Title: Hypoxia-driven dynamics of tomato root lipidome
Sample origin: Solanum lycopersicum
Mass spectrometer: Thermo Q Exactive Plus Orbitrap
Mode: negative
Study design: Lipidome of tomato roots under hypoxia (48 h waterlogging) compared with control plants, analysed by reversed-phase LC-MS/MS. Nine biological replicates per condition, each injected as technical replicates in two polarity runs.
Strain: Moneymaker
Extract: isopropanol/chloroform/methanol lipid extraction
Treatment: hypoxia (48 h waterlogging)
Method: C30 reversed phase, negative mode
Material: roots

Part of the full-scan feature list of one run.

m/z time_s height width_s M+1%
112.980 644 1.2e5 11 -
739.456 644 8.0e4 9 48
212.910 644 4.4e5 19 -
129.054 644 9.5e4 22 -
813.548 644 7.5e4 16 -
782.498 646 6.3e4 11 -
756.482 646 1.5e5 11 41
113.023 647 1.3e5 14 -
113.023 649 9.4e4 2 -
765.516 649 6.1e4 6 48
113.925 649 1.9e5 2 -
134.893 650 2.1e5 34 -
112.944 650 7.2e4 11 -
134.894 651 1.8e5 4 -
600.467 651 5.8e4 7 47
819.503 652 1.8e5 6 40
740.527 652 9.9e4 6 57
112.945 652 7.5e4 7 -
113.925 652 1.9e5 5 -
710.477 652 1.1e5 8 46
714.509 652 7.8e4 5 36
136.890 652 7.4e4 28 -
812.545 653 1.5e5 19 -
791.532 654 1.0e5 6 49
369.337 656 3.9e5 10 25
112.981 656 8.3e4 11 -
698.477 656 3.1e5 16 48
113.925 658 1.9e5 4 -
113.023 660 9.5e4 14 -
112.980 661 8.7e4 9 -
160.973 663 2.7e5 6 -
158.981 663 5.5e4 8 -
113.925 664 2.7e5 6 -
774.530 664 2.5e5 9 -
142.928 664 2.0e5 12 -
117.918 664 1.5e5 23 -
130.928 664 1.0e5 14 -
769.503 665 2.1e5 7 48
745.494 667 1.5e5 17 22
145.922 668 5.1e5 33 -
766.503 668 4.9e5 7 44
740.488 668 1.5e5 7 40
112.980 668 9.9e4 7 -
487.379 669 8.7e4 6 -
133.922 670 2.6e5 20 -
112.945 670 6.8e4 7 -
838.561 670 3.0e5 7 56
113.925 671 3.1e5 10 -
160.978 672 1.2e5 30 -
870.526 672 1.1e5 17 70
112.980 672 7.2e4 12 -
103.039 673 1.0e5 53 -
780.519 673 1.6e5 7 56
158.981 673 7.5e4 8 -
748.514 674 2.4e5 8 38
158.969 674 6.1e4 9 -
815.461 674 5.5e4 7 51
859.471 675 5.6e4 16 -
858.468 677 1.1e5 17 -
113.925 677 3.3e5 5 -
112.980 678 1.3e5 7 -
731.487 678 1.3e5 11 50
158.990 678 7.8e4 18 -
158.968 678 7.2e4 27 -
157.050 679 5.5e4 49 -
117.935 681 5.1e5 29 -
686.477 681 4.6e5 14 44
724.493 681 2.1e5 9 57
131.914 681 1.5e5 28 -
113.023 681 1.3e5 13 -
160.917 681 1.1e5 16 -
127.039 681 5.6e4 17 -
728.478 683 1.1e5 9 51
134.921 683 8.6e4 28 -
118.935 683 5.6e4 30 -
118.923 683 2.9e5 12 -
112.980 683 1.6e5 7 -
213.910 683 1.4e5 9 11
112.981 683 1.2e5 6 -
259.901 683 8.9e4 9 -
145.926 683 7.8e4 13 -
101.940 683 7.2e4 9 -
101.923 683 6.3e4 13 -
683.491 683 5.5e4 11 -
146.921 684 1.5e5 13 -
199.850 684 7.8e4 8 -
112.989 684 6.3e4 15 -
190.920 684 6.0e4 14 -
117.927 686 4.9e5 29 8
258.901 686 4.5e5 8 -
149.936 686 3.5e5 61 -
142.928 686 3.2e5 23 -
133.922 686 3.1e5 11 -
817.515 686 2.3e5 8 48
117.918 686 2.2e5 24 -
134.893 686 2.1e5 13 -
101.932 686 2.0e5 30 -
200.858 686 1.9e5 8 -
145.930 686 1.8e5 15 -
750.508 686 1.5e5 7 49
130.928 686 1.3e5 24 -
138.018 686 1.1e5 56 -
705.472 686 9.8e4 8 54
210.916 686 6.1e4 9 -
336.856 686 5.8e4 8 -
114.933 686 2.0e5 30 -
173.925 686 1.1e5 14 -
303.899 686 1.1e5 8 26
158.990 686 9.6e4 12 -
162.892 686 8.2e4 10 21
160.934 686 7.8e4 9 -
218.877 686 7.6e4 15 -
190.888 686 7.1e4 15 -
257.909 686 6.5e4 10 -
342.855 686 5.9e4 10 -
796.514 687 3.0e5 6 38
770.498 687 1.2e5 12 38
754.539 687 5.4e4 8 -
248.960 689 1.3e5 5 -
682.488 689 1.2e5 10 -
129.054 689 9.2e4 74 -
180.972 689 5.8e4 9 -
146.922 690 1.0e5 56 -
614.501 691 7.0e4 14 39
146.923 693 9.8e4 12 -
766.539 693 6.0e4 3 -
602.483 694 6.9e4 5 29
693.475 694 6.1e4 6 46
889.530 698 7.4e4 4 -
100.932 702 3.0e5 2 -
757.503 704 5.1e5 7 51
133.922 705 1.0e5 15 -
889.530 705 8.9e4 6 55
146.922 705 9.1e4 5 -
935.520 706 6.8e4 5 78
985.611 708 5.0e5 6 56
112.980 708 5.5e4 5 -
959.595 709 4.4e5 7 53
856.525 709 7.6e4 6 59
719.488 710 1.4e5 16 45
146.922 711 9.1e4 4 -
578.419 711 6.7e4 6 40
112.945 712 7.1e4 10 -
113.023 713 9.0e4 5 -
112.980 714 9.8e4 7 -
467.330 714 8.0e4 6 24
226.978 714 6.6e4 13 -
117.927 715 1.9e5 26 -
784.514 716 4.3e5 7 46
669.451 716 4.1e5 14 39
886.536 716 3.7e5 6 61
840.546 716 2.9e5 7 45
133.922 716 1.3e5 21 -
741.472 716 1.1e5 15 41
116.920 716 3.5e5 42 -
113.925 716 1.4e5 16 -
726.550 716 1.3e5 6 -
142.928 716 1.2e5 17 -
814.561 716 7.9e4 8 51
762.530 716 6.1e4 6 42
758.498 717 3.2e5 9 45
121.028 717 1.3e5 21 -
112.980 717 9.1e4 12 -
158.990 717 6.7e4 13 -
146.922 718 9.1e4 6 -
145.922 718 2.6e5 22 -
859.534 718 1.8e5 10 48
767.532 718 1.7e5 6 45
715.456 718 6.1e4 15 -
113.023 719 8.3e4 6 -
112.987 720 8.5e4 14 -
146.922 721 1.0e5 3 -
497.346 721 8.2e4 11 -
429.359 722 1.3e5 10 30
951.235 723 1.6e5 6 96
134.893 725 2.4e5 9 -
113.023 726 7.4e4 3 -
604.495 726 7.1e4 11 -
136.890 727 8.7e4 10 -
113.023 728 6.6e4 2 -
134.893 729 2.5e5 8 -
561.523 729 7.1e4 13 -
146.922 730 1.0e5 12 -
838.434 730 6.8e4 11 54
701.496 730 2.2e5 15 -
772.514 730 6.6e4 6 47
829.566 731 1.8e5 6 31
702.498 732 5.5e4 14 21
760.558 733 6.8e4 9 56
831.530 734 6.6e4 7 48
845.428 735 1.3e5 15 56
146.922 735 8.5e4 3 -
112.980 735 7.4e4 7 -
598.506 738 2.7e5 7 37
742.503 738 4.3e5 8 42
595.422 739 1.8e5 14 40
666.493 739 1.2e5 7 36
146.922 739 1.0e5 3 -
112.945 739 6.8e4 5 -
405.337 741 3.7e5 11 29
112.980 741 1.0e5 7 -
146.922 741 8.4e4 2 -
753.542 742 3.8e5 9 47
142.928 742 1.3e5 13 -
596.490 742 1.2e5 9 45
665.481 742 5.9e4 6 -
664.478 743 1.7e5 6 -
710.467 743 8.8e4 7 46
771.519 744 7.3e4 14 -
113.024 744 6.2e4 5 -
756.519 745 1.5e5 8 49
146.922 745 9.1e4 5 -
835.558 745 8.9e4 11 51
231.931 745 1.4e5 63 -
116.919 747 4.0e5 2 -
117.935 749 2.5e5 43 -
113.925 749 1.8e5 4 -
707.487 750 1.4e5 8 43
756.563 750 1.3e5 6 55
824.548 750 5.5e4 7 51
973.611 750 2.8e5 7 53
870.541 751 5.6e4 6 66
859.534 752 2.5e5 8 48
112.980 752 1.6e5 10 -
113.988 754 5.0e5 22 -
149.936 754 3.4e5 80 -
117.935 754 3.2e5 5 -
776.545 754 1.7e5 12 46
595.422 754 5.7e4 14 -
113.023 755 1.3e5 4 -
112.944 755 1.2e5 5 -
798.529 755 1.0e5 6 54
158.990 755 9.5e4 12 -
221.878 755 7.4e4 50 -
680.487 755 6.8e4 8 32
134.921 755 5.6e4 20 -
145.086 757 7.1e4 130 -
112.980 757 1.5e5 16 -
112.987 757 1.4e5 22 -
112.946 757 1.1e5 5 -
145.926 757 5.8e4 20 -
160.973 758 2.2e5 21 -
786.574 758 1.0e5 9 48
226.978 758 3.6e5 16 -
101.932 758 1.3e5 23 -
200.858 758 8.7e4 15 -
781.548 758 6.0e4 6 48
112.988 759 1.6e5 31 -
764.523 759 1.3e5 12 46
219.878 759 1.3e5 37 -
160.917 759 9.8e4 19 -
259.901 759 6.2e4 13 -
113.024 760 1.4e5 8 -
160.978 760 7.8e4 20 -
684.469 760 7.6e4 15 -
258.901 761 2.6e5 15 -
112.944 761 9.7e4 4 -
112.989 761 6.8e4 23 -
739.541 761 1.2e5 8 -
224.880 761 7.0e4 34 -
772.514 762 3.7e5 10 40
189.920 762 3.4e5 21 -
130.928 762 1.1e5 20 -
114.988 762 1.0e5 31 -
213.910 762 8.1e4 15 -
121.028 762 1.6e5 91 -
683.466 762 1.5e5 16 -
131.914 762 1.1e5 21 -
117.935 763 3.8e5 10 -
145.922 764 4.7e5 27 10
156.980 764 4.0e5 22 -
113.925 764 2.6e5 16 -
159.978 764 2.4e5 20 -
133.922 764 2.2e5 23 10
142.928 764 2.2e5 19 -
222.878 764 1.9e5 54 -
784.514 764 1.7e5 10 46
114.933 764 1.6e5 20 -
145.930 764 1.3e5 19 -
793.515 764 1.3e5 6 48
100.925 764 1.2e5 23 -
129.054 764 8.7e4 47 -
162.892 764 5.6e4 24 -
103.039 764 1.0e5 115 -
131.034 765 1.0e5 133 -
754.529 765 7.1e4 11 -
173.925 765 6.1e4 25 -
112.981 766 1.4e5 14 -
774.573 766 6.3e4 6 47
117.935 766 3.0e5 4 -
220.877 766 1.2e5 64 -
248.960 767 1.2e5 3 -
112.946 768 7.2e4 4 -
764.546 768 1.2e5 13 -
113.023 769 7.7e4 3 -
113.023 771 8.2e4 6 -
112.980 773 7.4e4 11 -
149.936 774 2.3e5 9 -
100.932 775 2.8e5 3 -
765.549 775 5.4e4 13 34
802.639 776 7.0e4 14 -
806.572 777 6.1e4 15 -
100.932 777 2.2e5 3 -
742.542 779 7.3e4 8 -
756.519 780 7.8e4 15 44
100.932 780 2.2e5 2 -
688.492 783 2.8e5 14 38
891.545 783 1.2e5 6 57
100.932 786 3.4e5 8 -
790.561 790 2.2e5 12 45
398.372 792 6.7e4 11 15
565.510 794 9.0e4 12 40
397.369 794 2.2e5 11 -
642.520 794 1.7e5 14 -
112.980 794 1.1e5 3 -
529.531 794 9.1e4 8 -
835.535 795 3.8e5 8 49
117.935 795 1.6e5 16 -
987.626 795 1.5e5 9 64
592.529 795 1.2e5 14 37
146.922 795 1.1e5 38 -
600.521 795 9.5e4 6 51
717.472 796 1.8e5 15 48
668.509 796 6.1e4 7 37
112.980 797 1.1e5 8 -
695.466 797 8.5e4 17 -
786.574 797 8.4e4 7 55
129.054 797 8.2e4 35 -
112.944 797 7.2e4 4 -
226.978 798 1.7e5 7 -
113.023 798 1.2e5 8 -
142.928 798 1.1e5 31 -
112.980 798 1.1e5 7 -
112.987 798 1.1e5 17 -
812.545 798 7.9e4 12 -
158.990 798 6.8e4 22 -
116.920 799 3.3e5 11 8
145.922 799 2.4e5 13 -
212.910 799 2.1e5 16 -
117.935 799 2.0e5 8 -
117.927 799 1.9e5 22 -
697.482 799 8.3e4 17 53
799.611 799 7.6e4 15 21
580.495 800 1.4e5 11 41
113.925 800 1.3e5 6 -
114.988 800 9.1e4 20 -
112.946 800 9.0e4 6 -
648.482 800 6.3e4 6 41
146.922 800 9.6e4 4 -
145.930 801 6.0e4 23 -
149.936 801 3.1e5 28 -
112.944 801 6.1e4 4 -
807.530 806 7.0e4 6 49
798.608 806 3.1e5 15 -
218.877 806 6.8e4 19 -
221.878 806 6.2e4 22 -
146.922 807 9.0e4 6 -
861.550 807 6.3e4 8 57
134.893 808 1.4e5 16 -
219.878 808 1.0e5 24 -
112.980 808 8.0e4 11 -
224.880 808 6.0e4 25 -
116.920 810 3.0e5 24 -
146.922 810 7.4e4 2 -
117.935 810 1.8e5 9 -
814.434 810 1.1e5 12 -
854.592 810 1.1e5 14 54
714.561 810 6.2e4 10 -
222.878 811 1.6e5 21 -
216.879 811 9.4e4 20 -
863.438 811 7.1e4 16 -
149.936 811 2.3e5 5 -
815.436 812 5.6e4 13 43
723.509 812 1.2e5 7 20
781.573 813 6.0e4 6 -
117.935 814 1.5e5 5 -
113.023 814 8.5e4 5 -
112.980 815 6.9e4 6 -
112.945 816 5.5e4 13 -
747.519 819 3.3e5 15 -
129.054 819 8.4e4 15 -
112.980 820 1.0e5 6 -
112.946 820 6.5e4 4 -
158.990 820 6.1e4 12 -
778.561 820 6.1e4 7 57
748.522 821 1.4e5 15 30
112.980 821 8.7e4 9 -
113.023 822 9.0e4 7 -
702.508 822 8.6e4 11 -
146.922 822 1.1e5 26 -
773.534 825 2.9e5 13 46
112.980 825 8.6e4 6 -
829.580 827 3.0e5 13 29
861.550 827 2.8e5 13 -
975.627 827 2.7e5 12 62
862.554 829 1.4e5 13 -
800.545 830 1.7e5 16 51
248.960 830 1.4e5 11 -
112.980 832 8.5e4 9 -
112.945 832 7.7e4 5 -
